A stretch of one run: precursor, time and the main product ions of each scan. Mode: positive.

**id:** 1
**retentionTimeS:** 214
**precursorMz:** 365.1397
    365.144 1000
    363.193 914
    347.187 306
    345.186 288
    137.062 256
    349.200 233
    307.157 158
    107.049 145
    167.072 136
    251.134 130
    305.140 121
    105.033 116
    247.108 115
    223.101 110
    181.050 108
    309.166 108
    163.077 104
    245.074 102
    209.091 101
    345.222 100
    251.089 99
    149.063 95

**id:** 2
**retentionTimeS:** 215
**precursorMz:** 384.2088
    384.209 1000
    381.701 221
    381.200 127
    382.199 118
    133.087 99
    89.061 94
    107.050 90
    251.079 79
    249.104 67
    181.052 66
    207.057 57
    233.074 54
    301.100 54
    277.100 52
    347.074 48
    163.031 45
    365.196 45
    231.094 44
    365.241 43
    158.999 43
    213.082 40
    247.087 39

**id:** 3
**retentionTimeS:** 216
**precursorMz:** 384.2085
    384.211 1000
    181.051 269
    382.198 223
    381.194 211
    107.049 207
    301.099 189
    381.226 170
    249.104 166
    231.092 163
    382.241 121
    149.098 118
    347.078 110
    137.061 98
    365.200 97
    153.057 97
    247.088 97
    257.111 97
    149.064 88
    213.083 87
    237.161 85
    267.093 83
    319.085 83

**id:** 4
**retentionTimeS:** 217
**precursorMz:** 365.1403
    363.195 1000
    345.184 369
    233.095 153
    365.143 93
    346.188 70
    247.111 59
    347.198 58
    167.072 48
    219.079 45
    301.098 44
    349.203 36
    317.189 27
    220.085 27
    289.154 25
    205.065 22
    251.128 22
    153.055 21

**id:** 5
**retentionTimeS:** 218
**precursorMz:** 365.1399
    363.195 1000
    345.187 377
    365.141 344
    233.095 236
    349.203 124
    347.198 121
    346.184 92
    167.070 82
    219.079 71
    301.103 51
    181.052 45
    243.103 40
    251.126 38
    329.190 34
    283.088 33
    247.108 32
    289.152 32
    257.111 30
    235.096 29
    205.066 28
    348.224 28
    189.069 27

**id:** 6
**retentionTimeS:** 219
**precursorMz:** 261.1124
    132.082 1000
    261.111 494
    146.097 483
    215.025 433
    107.049 414
    234.957 265
    95.087 216
    97.065 212
    99.083 212
    105.036 199
    98.975 188
    147.107 183
    121.101 173
    236.952 170
    244.170 169
    247.073 168
    149.099 158
    235.955 154
    119.086 152
    145.019 150
    159.034 148
    199.001 144

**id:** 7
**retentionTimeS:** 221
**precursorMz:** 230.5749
    215.026 1000
    197.015 769
    105.035 747
    179.004 455
    149.062 245
    160.993 206
    95.050 132
    216.029 102
    77.039 82
    163.030 77
    198.018 74
    106.039 71
    181.041 54
    117.003 50
    119.003 41
    180.009 36
    150.065 36
    145.019 33
    100.993 32
    137.014 26
    56.967 24

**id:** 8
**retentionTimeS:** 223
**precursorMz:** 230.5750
    215.026 1000
    197.015 751
    105.035 733
    179.004 429
    149.061 264
    160.993 185
    95.050 115
    216.029 87
    163.030 79
    77.039 76
    106.039 71
    198.019 66
    181.040 47
    117.002 46
    145.019 44
    180.007 37
    119.003 32
    100.992 32
    150.065 30
    137.014 22
    219.018 22

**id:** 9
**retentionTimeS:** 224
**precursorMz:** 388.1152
    181.052 1000
    215.025 710
    105.034 548
    267.058 415
    197.015 390
    285.067 390
    149.061 289
    179.004 251
    282.087 211
    153.057 171
    160.993 140
    182.056 121
    185.082 115
    287.019 113
    163.030 107
    230.074 96
    249.045 86
    125.062 86
    216.030 72
    286.074 61
    319.073 60
    171.067 56

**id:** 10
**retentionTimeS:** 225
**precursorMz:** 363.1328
    215.025 1000
    105.035 975
    186.065 922
    353.112 881
    197.014 875
    361.216 580
    285.067 553
    195.071 501
    179.005 491
    211.077 480
    163.032 461
    361.175 446
    177.058 435
    349.203 431
    223.078 378
    181.048 371
    267.093 369
    258.088 330
    279.142 325
    98.976 313
    158.999 300
    177.008 291

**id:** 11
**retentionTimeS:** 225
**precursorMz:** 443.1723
    233.081 1000
    234.084 124
    231.102 101
    301.099 84
    247.090 49
    233.117 31
    319.108 22
    441.255 21
    283.092 20

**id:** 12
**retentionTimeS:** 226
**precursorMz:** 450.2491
    450.249 1000
    447.241 220
    447.744 114
    301.098 106
    251.168 88
    448.242 84
    247.087 74
    435.277 74
    233.078 71
    435.237 63
    133.087 60
    177.115 57
    251.130 54
    433.236 52
    261.135 52
    251.085 51
    447.301 50
    180.104 48
    218.102 48
    425.226 47
    319.111 43
    181.051 43

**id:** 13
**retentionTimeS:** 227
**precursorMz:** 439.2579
    437.255 1000
    233.081 794
    301.099 266
    231.102 207
    436.236 107
    285.120 106
    319.110 71
    247.085 71
    181.052 64
    283.090 63
    267.127 59
    193.132 55
    234.086 50
    259.056 45
    436.287 44
    421.262 43
    273.102 42
    229.077 41
    265.146 38
    167.074 37
    381.192 37
    277.106 36

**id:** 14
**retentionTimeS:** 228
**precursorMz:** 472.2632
    472.263 1000
    469.256 170
    469.754 102
    233.081 96
    261.115 89
    133.088 64
    265.143 58
    470.260 56
    267.159 38
    301.101 38
    177.114 35
    89.060 32
    277.100 32
    263.128 27
    181.050 25
    285.066 25
    251.085 24
    275.086 24
    144.081 21
    267.124 19
    259.090 19
    315.114 17

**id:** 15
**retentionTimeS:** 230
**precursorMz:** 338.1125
    336.189 1000
    221.080 550
    338.112 337
    215.025 325
    321.221 286
    293.156 283
    335.187 258
    258.967 223
    197.015 200
    209.075 183
    179.006 177
    319.194 169
    222.085 158
    285.066 142
    257.072 123
    275.084 119
    263.093 116
    318.213 115
    267.055 112
    311.083 92
    239.064 91
    193.091 90

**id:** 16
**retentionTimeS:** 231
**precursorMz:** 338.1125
    336.190 1000
    321.221 491
    335.188 394
    293.159 252
    258.968 218
    215.026 215
    338.116 198
    197.016 180
    322.229 113
    221.085 111
    179.004 99
    209.074 94
    217.077 89
    285.067 87
    193.091 79
    311.085 73
    191.061 63
    181.054 58
    263.089 57
    293.223 55
    137.059 53
    233.041 52

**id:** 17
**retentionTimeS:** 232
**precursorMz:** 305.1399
    305.140 1000
    215.026 810
    209.072 467
    197.017 402
    217.076 382
    191.063 317
    179.006 298
    288.202 244
    199.069 206
    235.089 186
    181.053 167
    160.995 145
    105.036 139
    303.122 135
    81.072 132
    290.212 129
    173.051 128
    210.078 117
    161.103 94
    245.074 94
    261.100 94
    156.080 93

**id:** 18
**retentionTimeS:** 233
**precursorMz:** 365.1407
    251.128 1000
    365.142 602
    349.201 393
    363.184 334
    215.026 195
    233.117 188
    347.188 181
    293.143 151
    197.014 142
    265.144 128
    363.225 128
    209.073 116
    321.022 96
    179.002 95
    291.157 93
    147.084 86
    309.172 77
    252.132 74
    233.081 73
    347.148 72
    363.145 69
    335.187 64

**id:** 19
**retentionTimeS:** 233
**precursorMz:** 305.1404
    305.140 1000
    288.200 881
    217.076 377
    209.071 345
    215.025 299
    197.016 265
    303.124 264
    199.066 233
    289.202 230
    179.132 217
    191.061 212
    245.071 203
    260.204 186
    181.053 179
    105.036 167
    201.046 149
    207.034 147
    235.087 144
    303.166 141
    179.009 134
    178.125 131
    93.068 118

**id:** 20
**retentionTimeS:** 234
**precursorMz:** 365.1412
    365.142 1000
    363.182 678
    251.128 582
    349.202 387
    363.219 260
    347.184 195
    293.138 181
    285.068 146
    347.238 144
    215.026 129
    233.117 129
    265.143 115
    197.016 115
    267.057 112
    125.060 97
    243.101 96
    209.076 85
    223.096 81
    225.044 81
    305.135 74
    191.062 73
    95.048 73

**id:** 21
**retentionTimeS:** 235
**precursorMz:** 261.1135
    246.140 1000
    247.144 241
    209.072 233
    218.143 178
    215.025 162
    199.001 144
    203.065 116
    84.961 108
    200.994 100
    161.073 95
    261.116 93
    204.095 90
    105.039 87
    107.049 85
    197.015 78
    189.042 76
    171.036 74
    191.062 72
    189.141 72
    179.003 71
    163.084 67
    181.045 64

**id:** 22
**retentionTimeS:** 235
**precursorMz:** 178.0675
    107.051 1000
    174.987 192
    132.081 107
    91.056 107
    163.006 101
    120.082 93
    134.099 83
    176.144 77
    105.044 75
    107.076 69
    108.055 65
    164.014 63
    156.975 62
    95.050 58
    77.039 57
    133.066 51

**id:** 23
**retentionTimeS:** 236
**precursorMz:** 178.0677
    107.050 1000
    105.046 238
    95.051 152
    79.055 128
    174.987 119
    91.056 117
    77.039 106
    105.004 102
    163.007 89
    108.053 87
    121.091 80
    56.967 76
    133.019 63
    115.008 60
    134.100 49
    141.026 49

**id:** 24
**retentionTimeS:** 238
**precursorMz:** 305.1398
    305.141 1000
    215.028 165
    197.015 125
    277.100 104
    241.078 99
    259.088 92
    179.003 72
    105.034 63
    203.060 62
    303.123 59
    180.106 51
    105.072 46
    217.075 44
    261.095 43
    262.184 43
    303.169 41
    217.099 39
    303.212 39
    245.072 39
    177.092 38
    173.048 37
    287.181 37

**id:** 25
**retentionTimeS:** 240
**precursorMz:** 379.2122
    379.214 1000
    263.129 954
    377.202 458
    321.168 196
    261.109 182
    377.160 163
    377.245 145
    209.119 126
    305.142 109
    290.214 98
    229.077 91
    264.132 90
    249.152 89
    149.059 84
    243.092 83
    241.080 77
    123.045 74
    181.048 74
    308.224 74
    247.084 72
    235.094 71
    167.073 67

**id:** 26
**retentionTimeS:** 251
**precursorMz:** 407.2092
    407.211 1000
    251.130 941
    405.196 398
    405.230 337
    293.140 171
    389.197 145
    252.134 139
    233.083 121
    233.116 111
    265.148 108
    273.105 97
    181.052 92
    255.096 64
    165.091 61
    265.101 55
    107.053 53
    309.178 50
    253.142 50
    234.114 48
    189.109 47
    247.089 45
    387.189 45

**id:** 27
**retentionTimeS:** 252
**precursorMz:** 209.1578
    105.036 1000
    149.063 351
    174.988 207
    203.099 150
    115.009 114
    156.977 111
    133.021 106
    184.971 86
    95.052 85
    185.088 83
    201.085 70
    77.039 56
    147.037 54
    175.067 53
    84.960 50
    91.057 49
    150.059 45
    165.058 44
    193.080 43
    199.064 43
    183.072 40
    189.046 40

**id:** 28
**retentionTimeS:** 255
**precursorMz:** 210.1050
    105.035 1000
    149.063 614
    174.987 452
    156.979 130
    95.051 127
    133.020 127
    84.961 126
    115.008 111
    95.088 109
    203.097 106
    184.972 101
    106.039 88
    201.085 88
    141.026 82
    77.040 71
    163.032 62
    193.079 60
    138.969 58
    109.066 55
    173.052 50
    93.071 48
    159.036 48

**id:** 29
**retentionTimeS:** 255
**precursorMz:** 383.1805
    381.279 1000
    247.089 802
    381.230 591
    381.194 443
    265.100 301
    221.110 250
    229.078 221
    363.270 191
    211.068 151
    248.097 137
    281.233 122
    263.215 116
    211.147 108
    245.074 100
    321.171 99
    135.083 89
    203.096 86
    365.197 86
    167.073 77
    181.056 74
    311.082 72
    185.090 68

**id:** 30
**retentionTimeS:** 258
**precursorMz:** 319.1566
    203.071 1000
    319.155 253
    245.081 246
    149.065 153
    317.182 130
    317.226 123
    150.065 118
    317.138 113
    93.072 97
    107.086 83
    217.075 81
    137.062 80
    261.120 74
    301.187 71
    105.071 70
    215.065 66
    151.067 64
    199.069 64
    131.088 62
    184.077 62
    263.085 62
    227.058 61

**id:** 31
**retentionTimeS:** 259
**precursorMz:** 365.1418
    180.105 1000
    363.220 411
    365.141 374
    363.183 232
    178.126 161
    181.107 151
    138.094 88
    238.148 77
    220.135 72
    349.205 70
    162.093 62
    126.093 56
    363.272 55
    133.105 44
    167.072 41
    195.103 41
    136.115 40
    105.034 39
    167.089 39
    345.180 39
    217.077 36
    95.051 35

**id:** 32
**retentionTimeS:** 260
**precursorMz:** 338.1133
    336.192 1000
    335.189 368
    338.112 78
    290.217 47
    215.027 35
    273.100 28
    291.114 28
    167.074 28
    197.017 27
    319.246 23
    271.088 22

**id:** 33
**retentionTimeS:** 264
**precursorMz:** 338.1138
    336.194 1000
    291.116 603
    273.105 534
    335.189 364
    255.092 260
    338.117 260
    291.213 200
    105.035 187
    215.030 175
    107.087 149
    258.966 140
    197.015 139
    109.103 111
    173.050 105
    243.097 100
    312.930 100
    237.086 94
    81.073 90
    336.254 89
    336.306 88
    256.098 88
    219.027 84

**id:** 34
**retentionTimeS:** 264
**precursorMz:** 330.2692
    144.141 1000
    149.061 967
    184.136 437
    105.036 388
    142.161 148
    109.103 142
    126.130 128
    145.143 112
    166.124 95
    235.095 86
    227.065 77
    83.086 73
    95.085 71
    215.026 68
    125.096 65
    79.053 63
    231.059 62
    127.114 61
    202.148 59
    209.116 55
    131.087 52
    133.104 52

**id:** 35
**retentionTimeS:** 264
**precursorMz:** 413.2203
    413.222 1000
    410.269 168
    411.203 144
    411.292 125
    411.242 116
    291.119 108
    149.100 95
    125.098 94
    351.146 85
    131.088 77
    367.184 65
    151.114 64
    285.106 62
    215.024 60
    121.067 58
    203.131 56
    410.225 56
    135.120 54
    259.109 54
    109.065 51
    153.094 51
    137.060 48

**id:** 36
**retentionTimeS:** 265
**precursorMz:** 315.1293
    149.062 1000
    105.036 333
    150.066 101
    267.132 39
    145.090 36
    215.063 29
    273.104 28
    247.087 27
    106.038 25
    95.049 23
    181.056 23
    133.019 22
    133.102 22
    249.121 20
    197.052 20
    213.047 20

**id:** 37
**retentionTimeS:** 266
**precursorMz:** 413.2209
    413.221 1000
    411.208 174
    411.246 143
    410.269 140
    133.103 72
    411.295 68
    351.155 62
    215.025 61
    167.071 57
    411.170 57
    105.036 57
    410.342 56
    149.099 56
    149.060 55
    181.050 52
    411.335 47
    107.088 44
    265.095 44
    161.100 42
    287.121 41
    368.187 41
    111.046 40

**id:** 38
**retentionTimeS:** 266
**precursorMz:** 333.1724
    149.063 1000
    333.172 673
    105.035 327
    235.097 288
    331.198 253
    215.025 180
    331.160 144
    158.156 115
    197.015 92
    291.157 79
    247.088 78
    294.923 76
    245.077 67
    231.119 65
    159.164 65
    159.072 61
    150.064 59
    227.063 58
    249.010 57
    137.061 56
    109.068 55
    122.108 54

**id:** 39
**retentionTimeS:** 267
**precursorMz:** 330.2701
    158.157 1000
    149.063 494
    105.036 127
    140.146 74
    156.177 66
    159.160 60
    123.118 49
    95.087 49
    209.123 45
    215.023 41
    125.061 41
    83.086 41
    81.071 39
    149.101 38
    127.113 38
    91.057 38
    109.102 36
    235.097 35
    261.117 33
    263.088 32
    312.256 31
    181.128 31

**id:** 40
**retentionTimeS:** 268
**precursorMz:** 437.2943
    437.294 1000
    435.243 605
    435.277 485
    419.284 60
    416.352 37
    434.268 36
    434.229 35
    377.230 27
    417.274 27
    321.174 26
    307.191 24
    420.292 23
    417.234 20
    279.161 19
    319.161 16
    335.191 16
    235.097 15
    263.087 14
    283.124 14
    151.077 14
    167.071 14
    105.034 13

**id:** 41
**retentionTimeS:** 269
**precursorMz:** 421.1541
    421.154 1000
    419.247 279
    261.113 29
    418.263 22
    335.187 19
    105.035 15
    125.096 14
    107.088 13
    333.098 13
    229.073 12
    401.239 11
    262.114 11
    263.128 10
    155.110 10
    180.991 9
    349.203 9
    86.097 9
    149.063 9
    197.016 9
    215.028 8
    261.005 8
    305.101 8

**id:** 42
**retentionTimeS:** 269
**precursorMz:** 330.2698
    158.157 1000
    149.063 363
    105.035 143
    140.146 70
    81.072 64
    156.179 64
    159.159 44
    121.103 40
    209.117 40
    261.120 38
    149.097 33
    109.065 30
    93.070 29
    158.118 29
    179.007 29
    109.102 28
    247.096 28
    123.119 27
    215.025 27
    191.110 26
    125.061 26
    83.087 25

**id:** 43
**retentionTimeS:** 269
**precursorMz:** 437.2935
    437.294 1000
    435.278 798
    435.243 722
    419.288 62
    434.268 56
    417.265 47
    105.035 47
    215.027 43
    197.016 42
    261.115 37
    235.099 34
    417.229 32
    333.068 31
    262.115 30
    247.092 25
    319.164 25
    420.293 25
    143.108 25
    313.104 23
    295.156 23
    321.179 23
    251.133 22

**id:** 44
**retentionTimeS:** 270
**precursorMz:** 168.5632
    105.037 1000
    95.050 427
    77.040 377
    84.961 307
    131.004 152
    151.031 120
    102.973 113
    115.010 106
    112.992 98
    133.018 95
    96.055 67
    149.012 52
    106.049 51
    106.040 42

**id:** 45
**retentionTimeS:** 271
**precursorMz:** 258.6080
    215.027 1000
    105.036 847
    197.016 811
    179.005 448
    163.078 202
    160.994 199
    216.031 93
    106.039 90
    198.019 73
    211.031 66
    229.042 64
    95.051 54
    233.036 53
    151.031 52
    191.064 52
    112.992 46
    180.009 44
    209.073 42
    77.039 41
    133.020 40
    164.081 36
    131.005 34

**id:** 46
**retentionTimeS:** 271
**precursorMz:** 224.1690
    134.099 1000
    119.075 112
    117.072 111
    105.037 107
    146.099 101
    91.056 89
    135.103 86
    107.089 75
    188.146 70
    132.082 67
    121.089 58
    94.067 55
    206.156 51
    184.971 50
    93.072 50
    174.988 48
    215.026 44
    120.082 43
    122.098 43
    118.069 42
    131.077 42
    176.979 41

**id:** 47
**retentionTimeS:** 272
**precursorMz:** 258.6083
    215.027 1000
    105.035 842
    197.016 691
    179.006 437
    163.079 226
    160.994 164
    216.030 91
    211.031 82
    95.051 75
    106.039 74
    233.039 65
    229.041 58
    198.020 53
    133.020 52
    191.063 51
    77.040 43
    112.993 40
    209.074 38
    193.020 38
    117.003 36
    151.029 35
    164.081 32

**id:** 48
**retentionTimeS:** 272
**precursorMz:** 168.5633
    105.037 1000
    95.050 294
    84.962 256
    133.019 226
    77.040 216
    115.009 169
    149.015 128
    106.041 96
    151.029 94
    131.002 88
    112.993 79
    102.972 65
    96.999 43

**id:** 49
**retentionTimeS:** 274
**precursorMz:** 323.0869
    215.027 1000
    197.016 696
    179.006 397
    160.994 158
    216.030 79
    233.039 69
    313.101 69
    295.091 59
    211.032 44
    198.021 41
    229.043 40
    105.035 38
    261.112 36
    323.086 32
    193.022 29
    255.060 24
    180.009 24
    112.993 22

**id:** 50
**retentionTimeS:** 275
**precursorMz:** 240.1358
    105.036 1000
    163.079 236
    106.039 113
    95.051 63
    77.040 41
    164.082 33
    123.047 24

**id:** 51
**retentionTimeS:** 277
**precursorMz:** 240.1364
    105.036 1000
    163.079 242
    106.039 108
    77.040 51
    95.051 50
    164.083 39

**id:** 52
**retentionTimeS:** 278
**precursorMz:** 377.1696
    258.107 1000
    215.027 743
    295.092 542
    197.017 504
    105.036 298
    313.102 294
    179.005 269
    197.088 248
    206.093 146
    209.073 111
    191.063 109
    160.995 102
    145.073 101
    277.080 99
    149.063 75
    296.095 74
    259.110 62
    216.032 55
    261.005 49
    255.060 46
    154.079 44
    233.038 43

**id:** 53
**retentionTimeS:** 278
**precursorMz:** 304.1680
    215.027 1000
    197.016 797
    287.123 693
    179.006 517
    105.035 498
    269.112 436
    247.091 327
    229.080 216
    231.095 206
    160.996 202
    191.062 151
    251.101 147
    295.091 145
    213.085 131
    271.128 125
    216.031 111
    288.124 106
    207.057 101
    217.080 97
    243.095 94
    209.075 91
    189.047 89

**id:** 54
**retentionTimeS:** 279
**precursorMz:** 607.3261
    387.213 1000
    369.202 422
    388.217 215
    351.191 111
    370.205 110
    366.146 109
    365.144 104
    287.122 98
    261.115 85
    607.327 74
    269.113 73
    247.091 51
    262.119 35
    367.151 34
    367.214 34
    180.105 31
    389.218 29
    605.379 26
    229.082 22
    371.202 20

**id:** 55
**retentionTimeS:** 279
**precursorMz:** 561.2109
    261.114 1000
    323.087 705
    323.187 552
    321.174 492
    559.337 475
    341.098 439
    313.102 429
    353.236 362
    387.213 351
    295.092 280
    325.204 249
    262.117 232
    337.113 208
    558.332 180
    215.028 170
    369.203 169
    349.207 158
    558.298 145
    179.004 143
    325.174 140
    388.218 130
    321.208 123

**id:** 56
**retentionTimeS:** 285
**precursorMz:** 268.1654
    268.165 1000
    249.152 470
    207.143 202
    215.026 191
    245.077 179
    109.103 143
    197.016 130
    248.205 129
    181.054 123
    149.136 120
    203.064 108
    179.005 106
    105.035 99
    189.050 98
    107.086 96
    231.091 91
    163.030 79
    191.063 76
    201.089 76
    266.147 76
    179.042 71
    209.054 70

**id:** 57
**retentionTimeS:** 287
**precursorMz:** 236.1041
    227.065 1000
    105.036 897
    189.048 730
    171.036 361
    209.054 259
    201.048 220
    153.025 192
    163.079 171
    183.037 170
    173.053 152
    131.005 140
    193.041 135
    207.055 131
    197.017 130
    199.069 115
    215.066 110
    149.016 102
    228.065 91
    167.029 88
    217.080 88
    107.088 82
    197.053 81

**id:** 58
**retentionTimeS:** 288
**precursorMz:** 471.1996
    263.086 1000
    261.115 931
    471.199 903
    245.075 786
    301.102 764
    319.114 325
    227.065 292
    233.082 281
    259.095 132
    246.080 128
    283.091 126
    302.104 125
    262.119 117
    264.086 109
    227.133 88
    245.144 71
    469.254 66
    468.274 64
    125.098 61
    209.052 60
    415.171 54
    281.097 52

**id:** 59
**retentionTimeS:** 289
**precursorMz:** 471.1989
    263.085 1000
    261.115 868
    301.102 828
    471.198 817
    245.075 801
    319.113 309
    227.065 279
    233.083 215
    264.090 163
    283.092 125
    262.118 123
    357.146 116
    281.096 105
    245.144 104
    246.079 95
    259.097 91
    469.282 81
    302.106 79
    107.053 77
    180.104 74
    227.133 73
    263.122 70

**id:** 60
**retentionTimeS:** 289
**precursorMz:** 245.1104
    107.051 1000
    170.071 439
    233.089 422
    179.078 183
    188.082 142
    215.029 138
    163.008 126
    187.032 106
    153.043 100
    209.052 97
    231.076 93
    181.023 76
    189.046 68
    205.043 68
    223.070 63
    144.037 63
    219.056 63
    133.067 60
    201.049 59
    109.104 56
    181.052 56
    105.046 55

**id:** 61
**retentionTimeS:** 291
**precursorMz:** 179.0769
    107.051 1000
    105.044 199
    77.040 98
    174.990 92
    95.051 91
    141.025 86
    133.067 75
    163.012 65
    176.985 63
    167.026 60
    108.053 58
    131.005 53
    169.021 52
    105.004 50
    156.979 49
    106.041 44
    119.052 44
    177.026 41

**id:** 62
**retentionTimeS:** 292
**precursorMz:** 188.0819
    107.052 1000
    105.046 120
    163.008 105
    84.961 94
    181.023 73
    109.025 71
    95.051 62
    170.074 57
    133.068 55
    123.014 55
    179.076 54
    188.082 53
    98.987 49
    105.003 47
    151.009 47
    177.026 45
    147.085 40
    108.056 39
    105.071 38
    177.999 38
    121.070 37
    141.025 33

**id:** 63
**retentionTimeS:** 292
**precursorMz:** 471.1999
    471.199 1000
    263.086 837
    301.103 705
    245.075 691
    319.114 328
    261.116 259
    227.065 249
    283.091 117
    302.108 114
    264.089 81
    233.083 77
    246.079 72
    107.051 68
    227.132 64
    245.145 61
    281.097 56
    259.091 52
    357.145 48
    320.115 46
    189.118 45
    262.118 42
    125.097 39

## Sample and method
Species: Homo sapiens
MS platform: impact
Study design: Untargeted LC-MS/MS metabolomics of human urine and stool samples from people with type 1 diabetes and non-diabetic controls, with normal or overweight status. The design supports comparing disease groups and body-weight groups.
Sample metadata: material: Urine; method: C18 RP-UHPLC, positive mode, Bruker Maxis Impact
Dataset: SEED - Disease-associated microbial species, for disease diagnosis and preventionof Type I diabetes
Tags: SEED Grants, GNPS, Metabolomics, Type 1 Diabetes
